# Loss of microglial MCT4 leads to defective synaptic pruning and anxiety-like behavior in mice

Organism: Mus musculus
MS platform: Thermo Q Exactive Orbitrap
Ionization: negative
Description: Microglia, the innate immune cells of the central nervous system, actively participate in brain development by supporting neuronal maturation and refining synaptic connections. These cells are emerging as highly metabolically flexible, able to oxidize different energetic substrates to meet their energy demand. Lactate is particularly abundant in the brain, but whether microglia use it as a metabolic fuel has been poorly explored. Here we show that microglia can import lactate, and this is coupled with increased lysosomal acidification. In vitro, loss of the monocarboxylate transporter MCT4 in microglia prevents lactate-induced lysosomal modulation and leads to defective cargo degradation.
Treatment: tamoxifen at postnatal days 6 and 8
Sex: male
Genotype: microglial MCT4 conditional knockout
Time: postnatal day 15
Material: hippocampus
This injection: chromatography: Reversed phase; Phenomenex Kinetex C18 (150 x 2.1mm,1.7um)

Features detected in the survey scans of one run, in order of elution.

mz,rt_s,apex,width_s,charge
135.030,271,8.8e3,15,-
115.002,271,4.9e3,5,-
145.061,271,3.9e3,18,-
187.071,271,3.5e3,12,-
158.992,271,3.2e3,11,-
100.932,271,3.2e3,5,-
96.959,273,7.7e4,4,-
158.949,273,4.0e3,14,-
270.860,273,3.2e3,7,-
161.889,273,5.4e3,8,-
149.059,274,4.4e3,20,-
144.976,274,4.1e3,5,-
339.796,274,2.9e3,6,-
82.028,274,7.5e4,14,-
116.924,275,6.9e3,8,-
318.847,275,3.2e3,6,-
171.066,275,3.7e3,11,-
116.958,275,3.4e3,6,-
94.984,275,2.7e3,5,-
162.018,276,2.9e3,6,-
317.922,277,2.8e3,9,-
135.030,278,8.0e3,8,-
115.002,278,6.3e3,10,-
92.973,278,3.0e3,9,-
99.990,278,9.3e3,5,-
80.024,280,3.2e3,10,-
108.027,280,2.8e3,9,-
98.023,280,1.0e5,2,-
130.058,280,3.4e3,10,-
123.038,280,3.1e3,18,-
91.029,282,8.3e4,8,-
254.906,282,4.4e3,16,-
114.055,282,3.3e3,18,-
167.070,282,3.3e3,23,-
113.034,282,5.7e4,31,-
135.030,282,8.1e3,4,-
161.889,282,5.0e3,11,-
166.890,282,3.8e3,17,-
194.988,282,3.5e3,7,-
317.922,282,3.5e3,7,-
89.013,282,2.9e3,10,-
159.040,282,2.8e3,3,-
286.911,283,3.5e3,20,-
156.040,283,3.5e3,8,-
254.864,283,3.1e3,10,-
173.081,285,3.4e3,10,-
115.002,285,4.9e3,6,-
151.061,285,3.5e3,4,-
134.895,285,3.4e3,12,-
139.075,285,3.2e3,4,-
277.874,285,3.1e3,4,-
123.044,285,2.8e3,6,-
95.979,286,1.0e5,18,-
103.013,286,8.8e4,13,-
91.029,286,7.8e4,4,-
144.976,286,3.5e3,6,-
337.796,286,3.0e3,3,-
313.931,286,3.4e3,4,-
156.040,286,3.3e3,13,-
354.852,286,2.8e3,10,-
144.029,287,3.2e3,13,-
76.968,288,9.6e4,6,-
91.029,288,7.1e4,2,-
232.965,288,4.3e3,7,-
115.002,288,4.2e3,3,-
172.141,288,3.9e3,15,-
167.045,288,3.2e3,11,-
138.909,289,2.9e3,7,-
158.949,290,3.4e3,12,-
99.005,290,8.5e4,7,-
96.959,290,7.6e4,12,-
142.978,290,2.8e3,7,-
175.953,291,3.0e3,7,-
125.053,291,2.9e3,5,-
159.040,291,2.8e3,8,-
173.056,291,3.3e3,18,-
256.927,292,3.8e3,3,-
106.013,292,3.1e3,5,-
121.028,292,7.7e4,18,-
192.077,292,3.4e3,19,-
193.962,292,3.1e3,7,-
183.102,292,2.9e3,11,-
168.077,293,2.8e3,6,-
150.001,293,2.7e3,7,-
96.027,294,3.4e3,5,-
115.002,294,4.6e3,6,-
137.023,294,4.3e3,16,-
138.909,294,2.9e3,6,-
137.054,294,2.7e3,7,-
91.029,295,7.6e4,12,-
96.959,295,7.4e4,5,-
173.081,295,2.9e3,6,-
89.013,295,2.8e3,6,-
138.979,295,3.2e3,3,-
246.981,295,3.2e3,4,-
317.922,296,3.2e3,7,-
341.108,296,2.7e3,11,-
98.023,297,9.9e4,2,-
125.054,297,3.3e3,3,-
94.984,298,3.7e3,5,-
118.013,298,3.2e3,11,-
75.026,298,3.2e3,9,-
92.024,299,7.5e4,13,-
